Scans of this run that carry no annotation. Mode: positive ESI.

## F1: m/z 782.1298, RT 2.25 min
144.0804 <999>; 145.0834 <54>; 161.1072 <210>; 622.0339 <104>

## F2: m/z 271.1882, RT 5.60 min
111.0811 <69>; 151.0749 <50>; 271.1887 <999>

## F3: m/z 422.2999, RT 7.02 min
109.0735 <30>; 123.0403 <18>; 123.0836 <16>; 137.0684 <77>; 138.0529 <37>; 149.1309 <16>; 152.0775 <120>; 153.0624 <108>; 153.0876 <28>; 179.0697 <21>; 181.0586 <55>; 198.0861 <363>; 199.0876 <42>; 379.2908 <52>; 380.3614 <22>; 405.2257 <19>; 405.2729 <227>; 406.2788 <57>; 407.2750 <27>; 422.3006 <999>

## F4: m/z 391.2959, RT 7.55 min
122.0586 <114>; 138.0548 <297>; 150.0543 <999>; 151.0581 <86>; 167.0836 <53>; 223.0609 <67>; 225.0426 <225>; 242.2499 <73>; 299.0633 <89>

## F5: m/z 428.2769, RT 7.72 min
97.0636 <51>; 123.0374 <68>; 123.0829 <67>; 139.0755 <53>; 165.0524 <69>; 204.0661 <178>; 324.3285 <52>; 387.2267 <72>; 390.2375 <63>; 428.2754 <999>

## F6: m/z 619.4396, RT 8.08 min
137.0545 <15>; 289.9439 <12>; 290.9442 <11>; 329.9613 <18>; 331.9542 <34>; 351.9553 <11>; 353.9629 <11>; 393.9706 <39>; 415.9691 <31>; 455.9907 <39>; 457.9823 <12>; 475.9882 <50>; 477.9879 <69>; 540.0049 <244>; 558.0200 <62>; 619.4395 <999>

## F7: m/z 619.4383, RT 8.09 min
274.9324 <8>; 289.9422 <7>; 331.9550 <13>; 333.9468 <8>; 351.9627 <12>; 353.9570 <8>; 371.9709 <8>; 373.9620 <14>; 393.9722 <29>; 413.9780 <23>; 415.9731 <26>; 416.9565 <8>; 455.9847 <22>; 457.9891 <10>; 475.9941 <50>; 477.9910 <71>; 540.0038 <162>; 541.0069 <27>; 558.0146 <56>; 559.0206 <8>; 602.0250 <9>; 619.4398 <999>

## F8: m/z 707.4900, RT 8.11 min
123.0413 <25>; 137.0569 <20>; 165.0532 <21>; 181.0829 <19>; 335.1534 <18>; 335.1816 <15>; 363.1414 <17>; 377.3173 <16>; 385.1848 <17>; 707.4908 <999>

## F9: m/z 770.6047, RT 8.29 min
118.0854 <67>; 130.0649 <48>; 159.0919 <422>; 160.0948 <68>; 188.0705 <999>; 189.0732 <115>; 205.0975 <950>; 206.0993 <117>; 383.3060 <134>; 429.3107 <318>; 430.3147 <96>

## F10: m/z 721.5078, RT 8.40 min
97.0638 <24>; 123.0405 <26>; 194.0860 <29>; 197.0801 <35>; 211.0934 <26>; 237.1184 <36>; 307.1527 <22>; 365.1602 <22>; 397.1847 <20>; 413.1795 <21>; 721.5063 <999>

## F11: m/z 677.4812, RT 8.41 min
123.0406 <29>; 181.0842 <14>; 209.0770 <20>; 211.0934 <20>; 221.1176 <15>; 255.1209 <18>; 297.1371 <13>; 329.1277 <13>; 677.4803 <999>

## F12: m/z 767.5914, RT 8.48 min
378.2986 <774>; 379.3011 <189>; 412.2827 <999>; 413.2864 <259>

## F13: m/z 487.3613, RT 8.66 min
197.0797 <44>; 209.0777 <28>; 485.2771 <29>; 487.3611 <999>

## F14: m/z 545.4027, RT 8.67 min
123.0440 <45>; 137.0950 <29>; 179.0674 <33>; 181.0827 <85>; 195.0973 <37>; 209.0777 <35>; 255.1213 <37>; 295.1506 <38>; 543.3271 <33>; 543.3690 <28>; 545.4017 <999>

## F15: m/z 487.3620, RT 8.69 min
109.1037 <35>; 123.0421 <35>; 137.0591 <38>; 153.1289 <29>; 487.3612 <999>

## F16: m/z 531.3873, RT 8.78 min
123.0447 <34>; 193.0789 <34>; 197.0764 <30>; 209.0786 <33>; 253.1418 <27>; 255.1221 <30>; 329.1645 <27>; 529.3752 <31>; 531.3849 <999>

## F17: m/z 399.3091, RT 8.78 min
121.0641 <53>; 181.0845 <53>; 209.0759 <139>; 399.3096 <999>

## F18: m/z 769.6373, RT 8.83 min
144.0805 <999>; 145.0832 <114>; 161.1075 <240>; 368.2954 <77>; 385.3226 <775>; 386.3253 <190>

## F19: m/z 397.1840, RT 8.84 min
123.0433 <720>; 125.0946 <611>; 137.0957 <486>; 209.0772 <999>

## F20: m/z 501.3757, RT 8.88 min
95.0860 <47>; 113.0626 <47>; 123.0417 <75>; 179.1013 <47>; 181.0832 <62>; 237.1120 <40>; 499.3755 <51>; 501.3779 <999>

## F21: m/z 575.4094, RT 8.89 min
123.0393 <27>; 137.0565 <49>; 179.1036 <32>; 195.1001 <34>; 275.1312 <27>; 573.3989 <189>; 575.4138 <999>

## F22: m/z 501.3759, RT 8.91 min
123.0399 <51>; 149.0958 <33>; 195.0925 <32>; 197.0797 <40>; 237.1131 <51>; 255.1175 <36>; 499.3473 <36>; 501.3781 <999>

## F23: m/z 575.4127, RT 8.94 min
123.0424 <90>; 137.0533 <29>; 177.0886 <37>; 181.0831 <45>; 197.0786 <97>; 223.0900 <50>; 237.1088 <32>; 239.1246 <36>; 265.1356 <36>; 329.1665 <71>; 517.4279 <37>; 573.3986 <72>; 575.4137 <999>

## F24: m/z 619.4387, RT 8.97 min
123.0406 <57>; 221.1189 <52>; 269.9990 <52>; 289.9408 <57>; 290.9308 <56>; 291.9381 <57>; 329.9591 <65>; 331.9551 <78>; 351.9605 <54>; 352.9398 <49>; 393.9696 <227>; 413.9781 <141>; 415.9746 <153>; 455.9913 <150>; 475.9914 <218>; 477.9867 <389>; 540.0032 <745>; 541.0154 <83>; 558.0117 <237>; 617.3469 <47>; 617.4229 <243>; 619.4371 <999>

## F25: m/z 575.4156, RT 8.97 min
95.0493 <25>; 123.0396 <59>; 195.1020 <45>; 237.1121 <27>; 267.1263 <28>; 277.1428 <30>; 291.1544 <26>; 295.1542 <32>; 311.1558 <26>; 329.1584 <43>; 573.3984 <84>; 575.4130 <999>

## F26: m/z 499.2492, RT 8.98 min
109.1009 <464>; 123.0409 <999>; 123.0814 <498>; 125.0562 <238>; 164.0780 <260>; 165.0530 <397>; 179.0674 <480>; 181.0862 <266>; 195.1024 <321>; 197.0740 <379>; 209.0789 <443>; 223.0972 <300>; 237.1081 <559>; 254.1122 <266>; 269.1010 <235>; 295.1586 <321>

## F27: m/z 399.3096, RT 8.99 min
95.0878 <53>; 111.0821 <54>; 123.0389 <74>; 197.0814 <65>; 209.0770 <65>; 267.1198 <82>; 399.3064 <999>

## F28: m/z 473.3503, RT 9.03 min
123.0410 <160>; 181.0844 <103>; 193.0826 <48>; 209.0771 <100>; 471.3011 <71>; 471.3571 <61>; 473.3480 <999>

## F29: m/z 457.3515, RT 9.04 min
123.0423 <51>; 123.0829 <52>; 137.0568 <87>; 138.0598 <46>; 179.1056 <37>; 181.0833 <81>; 183.0621 <39>; 193.0827 <44>; 197.0767 <41>; 209.0763 <36>; 455.2049 <35>; 457.3490 <999>

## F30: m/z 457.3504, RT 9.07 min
123.0413 <58>; 123.0799 <51>; 123.1193 <27>; 137.0540 <40>; 181.0824 <39>; 193.0830 <36>; 195.0977 <28>; 197.0764 <69>; 255.1223 <36>; 267.1188 <50>; 457.3490 <999>

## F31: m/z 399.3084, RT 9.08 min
123.0413 <118>; 183.0625 <57>; 197.0771 <55>; 209.0812 <92>; 225.0743 <47>; 261.9738 <65>; 397.1757 <47>; 397.2203 <63>; 397.2906 <99>; 399.3093 <999>

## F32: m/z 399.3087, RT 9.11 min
95.0860 <60>; 123.0404 <92>; 123.1210 <43>; 165.0520 <66>; 209.0809 <73>; 211.0915 <72>; 223.0952 <51>; 237.1104 <68>; 397.2939 <127>; 399.3104 <999>

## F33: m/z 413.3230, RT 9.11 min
123.0395 <72>; 123.0770 <84>; 139.0702 <50>; 195.0947 <49>; 209.0759 <161>; 237.1099 <61>; 251.0892 <58>; 413.3242 <999>

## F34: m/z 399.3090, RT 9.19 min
123.0418 <121>; 123.0768 <56>; 139.1124 <47>; 179.1026 <48>; 193.0838 <51>; 207.1031 <51>; 209.0812 <66>; 237.1100 <44>; 267.1169 <65>; 399.3088 <999>

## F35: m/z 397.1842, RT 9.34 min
123.0419 <506>; 123.0801 <655>; 137.0573 <479>; 178.0576 <358>; 197.0774 <404>; 207.0934 <437>; 209.0788 <999>; 211.0939 <627>; 223.0934 <581>; 267.1178 <534>; 395.1747 <395>; 395.2113 <613>

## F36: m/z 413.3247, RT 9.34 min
123.0407 <48>; 195.0984 <63>; 209.0791 <159>; 223.0919 <87>; 255.1208 <51>; 411.2012 <47>; 411.3057 <78>; 413.3247 <999>

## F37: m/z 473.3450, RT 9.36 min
123.0414 <112>; 123.0860 <56>; 193.0853 <40>; 283.1197 <47>; 471.3330 <52>; 473.3448 <999>

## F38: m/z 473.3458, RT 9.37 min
123.0413 <87>; 237.1115 <38>; 417.2960 <35>; 471.3259 <38>; 473.3448 <999>

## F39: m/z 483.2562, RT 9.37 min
109.0650 <616>; 109.1009 <647>; 123.0406 <392>; 123.0808 <441>; 137.0593 <606>; 163.0700 <406>; 181.0840 <830>; 195.1071 <490>; 197.0787 <450>; 207.0997 <549>; 209.0758 <500>; 225.0795 <401>; 235.1322 <508>; 237.1090 <861>; 251.1203 <406>; 277.1490 <419>; 279.1522 <419>; 292.1373 <441>; 295.1476 <736>; 325.1646 <392>; 351.1867 <544>; 481.2749 <999>

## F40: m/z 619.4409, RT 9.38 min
123.0418 <97>; 165.0834 <34>; 197.0833 <47>; 209.0777 <44>; 237.1137 <37>; 289.9417 <37>; 292.9212 <43>; 321.1313 <33>; 331.9528 <81>; 352.9492 <36>; 393.9747 <156>; 395.9689 <42>; 411.9754 <41>; 413.9771 <131>; 455.9826 <82>; 475.9985 <174>; 477.9883 <165>; 540.0062 <682>; 541.0047 <42>; 558.0170 <203>; 617.4734 <100>; 619.4384 <999>

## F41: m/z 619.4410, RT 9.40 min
121.0622 <62>; 123.0405 <74>; 191.0679 <44>; 207.0975 <65>; 237.1092 <82>; 289.9435 <54>; 331.9531 <103>; 352.9434 <49>; 393.9767 <126>; 413.9719 <120>; 415.9736 <94>; 455.9851 <131>; 475.9943 <137>; 477.9885 <159>; 478.9849 <52>; 540.0087 <650>; 541.0110 <47>; 558.0182 <245>; 617.3847 <48>; 617.4296 <65>; 617.4689 <125>; 619.4361 <999>

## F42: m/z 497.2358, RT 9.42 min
109.1006 <378>; 123.0399 <948>; 137.0568 <593>; 179.1048 <467>; 181.0834 <999>; 183.0672 <430>; 193.0818 <836>; 195.0994 <574>; 209.0793 <821>; 223.0933 <439>; 235.1298 <481>; 237.1102 <831>; 237.1460 <388>; 238.1140 <388>; 253.1150 <397>; 295.1494 <406>; 297.1342 <430>; 307.1525 <770>; 309.1645 <630>; 439.2362 <467>; 495.2556 <607>; 497.2376 <602>

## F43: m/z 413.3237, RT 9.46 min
97.0636 <65>; 123.0423 <48>; 123.0797 <77>; 137.0576 <52>; 209.0789 <114>; 223.0921 <64>; 237.1088 <52>; 251.1292 <66>; 267.1139 <50>; 411.3121 <50>; 413.3235 <999>

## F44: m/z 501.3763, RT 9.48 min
123.0418 <78>; 123.1177 <26>; 181.0838 <106>; 183.0566 <29>; 193.0797 <32>; 193.1231 <27>; 195.0974 <70>; 197.0774 <33>; 209.0791 <44>; 221.1153 <39>; 237.1065 <35>; 253.1089 <27>; 254.1363 <32>; 255.1178 <37>; 295.1541 <51>; 369.1674 <29>; 415.3941 <34>; 447.2669 <32>; 485.3997 <40>; 486.4061 <28>; 499.3634 <65>; 501.3779 <999>

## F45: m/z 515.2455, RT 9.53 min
123.0427 <811>; 164.0801 <284>; 177.0861 <204>; 181.0843 <276>; 195.1012 <390>; 197.0774 <412>; 205.1190 <199>; 209.0797 <267>; 221.1146 <220>; 237.1092 <419>; 239.0877 <184>; 251.0952 <206>; 251.1271 <421>; 253.1452 <280>; 271.1161 <224>; 295.1469 <197>; 311.1466 <273>; 459.3884 <289>; 513.2527 <186>; 513.3087 <237>; 513.3858 <999>

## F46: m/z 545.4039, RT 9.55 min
123.0411 <44>; 137.0564 <38>; 181.0803 <61>; 193.0803 <31>; 209.0777 <72>; 237.1112 <25>; 239.0934 <29>; 297.1329 <25>; 359.2187 <27>; 431.3463 <23>; 485.3908 <22>; 487.4170 <29>; 543.3257 <36>; 543.4348 <183>; 545.4030 <999>

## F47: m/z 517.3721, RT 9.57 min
121.0635 <29>; 123.0408 <78>; 123.0808 <42>; 137.0524 <40>; 153.0531 <27>; 165.0473 <36>; 179.1062 <27>; 193.0844 <26>; 195.0987 <76>; 197.0792 <42>; 235.1291 <36>; 237.1105 <66>; 255.1192 <40>; 293.1331 <26>; 295.1523 <35>; 309.1671 <62>; 313.1264 <32>; 459.3753 <39>; 514.3839 <70>; 515.2484 <27>; 515.4063 <218>; 517.3717 <999>

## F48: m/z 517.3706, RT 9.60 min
95.0843 <24>; 123.0399 <108>; 137.0562 <46>; 193.0815 <34>; 195.0996 <25>; 197.0810 <45>; 223.0943 <41>; 237.1116 <66>; 239.1260 <30>; 251.1272 <27>; 255.1209 <27>; 263.1341 <28>; 265.1064 <30>; 279.1229 <28>; 291.1242 <26>; 347.2209 <25>; 514.3755 <60>; 515.2549 <56>; 515.2889 <37>; 515.3525 <68>; 515.4023 <148>; 517.3723 <999>

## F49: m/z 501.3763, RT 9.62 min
81.0707 <22>; 123.0414 <61>; 123.0785 <18>; 163.0725 <18>; 177.0932 <24>; 179.0685 <29>; 179.1040 <18>; 181.0851 <45>; 183.0621 <27>; 195.0990 <36>; 197.0792 <31>; 221.1153 <22>; 222.1162 <19>; 237.1102 <56>; 251.1631 <21>; 277.1409 <23>; 281.1378 <34>; 295.1507 <21>; 444.2452 <19>; 445.3261 <22>; 499.2510 <20>; 501.3765 <999>

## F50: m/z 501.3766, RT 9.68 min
95.0496 <23>; 109.0641 <24>; 121.0619 <23>; 123.0406 <65>; 137.0580 <18>; 179.1080 <21>; 181.0822 <34>; 193.0828 <41>; 197.0802 <31>; 209.0797 <19>; 210.0779 <18>; 237.1074 <52>; 255.1144 <45>; 295.1529 <39>; 306.1709 <18>; 317.2059 <19>; 499.2360 <35>; 499.2988 <23>; 499.3665 <24>; 499.3987 <28>; 501.3759 <999>

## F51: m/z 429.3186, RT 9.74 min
123.0411 <98>; 123.0798 <41>; 197.0808 <69>; 223.0993 <37>; 237.1101 <28>; 427.2385 <35>; 429.3209 <999>

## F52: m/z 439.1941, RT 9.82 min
121.0639 <469>; 123.0407 <999>; 125.0199 <286>; 137.0570 <307>; 177.0876 <472>; 179.0676 <437>; 181.0819 <323>; 193.0830 <334>; 197.0787 <609>; 207.0960 <323>; 209.0804 <419>; 211.0914 <329>; 221.1155 <405>; 235.1292 <387>; 237.1092 <456>; 251.0860 <352>; 251.1227 <387>; 253.1392 <291>; 267.1224 <482>; 295.1566 <344>; 437.2219 <599>; 439.1979 <503>

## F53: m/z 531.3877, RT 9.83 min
123.0408 <47>; 123.0806 <15>; 137.0551 <13>; 151.0728 <14>; 177.0883 <19>; 181.0854 <26>; 183.0645 <14>; 193.0802 <21>; 195.1012 <12>; 197.0780 <42>; 209.0765 <17>; 211.0921 <12>; 223.0949 <16>; 255.1173 <39>; 311.1546 <11>; 369.1868 <12>; 473.3260 <13>; 473.3956 <25>; 528.3961 <15>; 529.3011 <15>; 529.4172 <37>; 531.3876 <999>

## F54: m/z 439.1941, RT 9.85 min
121.0626 <437>; 123.0414 <999>; 123.0791 <290>; 135.1161 <239>; 137.0568 <698>; 139.0735 <340>; 163.0732 <236>; 179.0676 <362>; 179.1048 <278>; 181.0800 <709>; 193.0844 <509>; 195.0963 <236>; 209.0816 <357>; 210.0826 <357>; 223.0952 <528>; 237.1121 <381>; 239.0874 <217>; 253.1003 <253>; 253.1416 <239>; 267.1201 <461>; 309.1262 <227>; 437.2233 <726>

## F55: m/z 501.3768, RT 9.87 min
121.0993 <17>; 123.0415 <57>; 137.0561 <23>; 179.0655 <27>; 181.0834 <57>; 195.1001 <40>; 209.0723 <26>; 223.0925 <21>; 225.0739 <17>; 235.1317 <36>; 237.1106 <41>; 251.1256 <28>; 253.1009 <26>; 253.1435 <28>; 267.1220 <19>; 291.1579 <28>; 295.1522 <35>; 311.1452 <20>; 337.1616 <17>; 369.1872 <28>; 499.2585 <31>; 501.3782 <999>

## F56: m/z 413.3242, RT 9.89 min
79.0540 <29>; 97.0637 <28>; 123.0419 <75>; 123.0801 <27>; 137.0554 <33>; 179.0672 <36>; 181.0877 <26>; 193.0852 <45>; 209.0813 <81>; 223.0949 <53>; 225.1108 <35>; 237.1088 <35>; 267.1218 <29>; 413.3256 <999>

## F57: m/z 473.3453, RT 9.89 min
123.0401 <49>; 137.0582 <25>; 141.0566 <21>; 179.0630 <23>; 181.0858 <54>; 183.0646 <23>; 197.0811 <25>; 207.1000 <23>; 209.0790 <27>; 211.0985 <22>; 249.1078 <24>; 253.1033 <22>; 255.1211 <33>; 275.1304 <22>; 283.1509 <24>; 470.3918 <41>; 471.2931 <28>; 471.3254 <54>; 473.3468 <999>

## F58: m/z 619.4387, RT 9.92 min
153.0534 <25>; 183.0621 <32>; 193.0848 <32>; 237.1099 <32>; 329.1519 <34>; 331.9612 <31>; 351.9606 <33>; 393.9711 <56>; 413.9723 <51>; 455.9855 <44>; 457.9855 <26>; 475.9922 <58>; 477.9891 <127>; 540.0059 <220>; 557.4380 <25>; 558.0170 <64>; 616.4592 <27>; 616.4991 <31>; 617.3773 <28>; 617.4305 <35>; 617.4744 <50>; 619.4395 <999>

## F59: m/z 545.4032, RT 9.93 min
123.0404 <33>; 124.0454 <20>; 137.0577 <27>; 165.0491 <22>; 179.0723 <20>; 179.1066 <17>; 193.0867 <35>; 195.0943 <21>; 197.0799 <30>; 209.0771 <27>; 221.1152 <24>; 223.0977 <26>; 237.1096 <20>; 249.1079 <19>; 293.1281 <18>; 305.2104 <18>; 363.2092 <20>; 417.3694 <18>; 487.4135 <39>; 543.3018 <23>; 543.4359 <142>; 545.4025 <999>

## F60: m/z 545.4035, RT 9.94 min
121.0645 <22>; 123.0420 <79>; 137.0565 <29>; 164.0741 <19>; 165.0526 <17>; 181.0819 <16>; 193.0832 <29>; 195.1013 <35>; 197.0794 <27>; 209.0779 <21>; 221.1156 <20>; 239.0801 <18>; 253.1034 <24>; 265.1009 <15>; 271.1176 <19>; 283.1133 <18>; 291.1583 <16>; 459.2181 <16>; 487.4131 <45>; 489.3924 <15>; 543.4355 <97>; 545.4027 <999>

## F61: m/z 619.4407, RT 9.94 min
123.0407 <28>; 193.0845 <31>; 197.0791 <46>; 293.1348 <22>; 295.1534 <21>; 329.1560 <46>; 331.9575 <32>; 351.1788 <24>; 353.9580 <28>; 393.9648 <58>; 413.9749 <33>; 415.9771 <45>; 455.9841 <46>; 475.9893 <42>; 477.9878 <68>; 540.0079 <251>; 558.0168 <110>; 616.4954 <38>; 617.3892 <31>; 617.4274 <31>; 617.4788 <51>; 619.4384 <999>

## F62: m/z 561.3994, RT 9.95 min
123.0416 <41>; 181.0838 <31>; 183.0614 <31>; 191.0698 <24>; 195.1007 <53>; 197.0782 <40>; 209.0766 <40>; 221.1167 <21>; 237.1131 <23>; 251.1255 <32>; 255.1224 <32>; 271.1125 <33>; 283.1165 <26>; 285.1312 <32>; 293.1328 <30>; 307.1573 <21>; 502.4312 <28>; 559.2881 <42>; 559.3237 <47>; 559.3862 <69>; 559.4318 <86>; 561.3990 <999>

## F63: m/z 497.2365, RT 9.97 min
123.0409 <999>; 133.0841 <391>; 163.0736 <356>; 177.0908 <721>; 179.0994 <342>; 181.0849 <889>; 193.0838 <663>; 195.0993 <854>; 207.0985 <359>; 223.0952 <701>; 237.1083 <996>; 251.1244 <379>; 253.1048 <579>; 263.1243 <339>; 267.1222 <443>; 281.1386 <336>; 293.1352 <426>; 307.1517 <521>; 326.1765 <382>; 333.1711 <420>; 494.5664 <336>; 497.2327 <452>

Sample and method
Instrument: maXis
Method: LC-MS/MS positive mode, maXis Q-ToF
Run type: standard
Material: synthetic N-acyl amide mixture from C15:0 fatty acid
Study: Synthetic mixtures of acyl amides
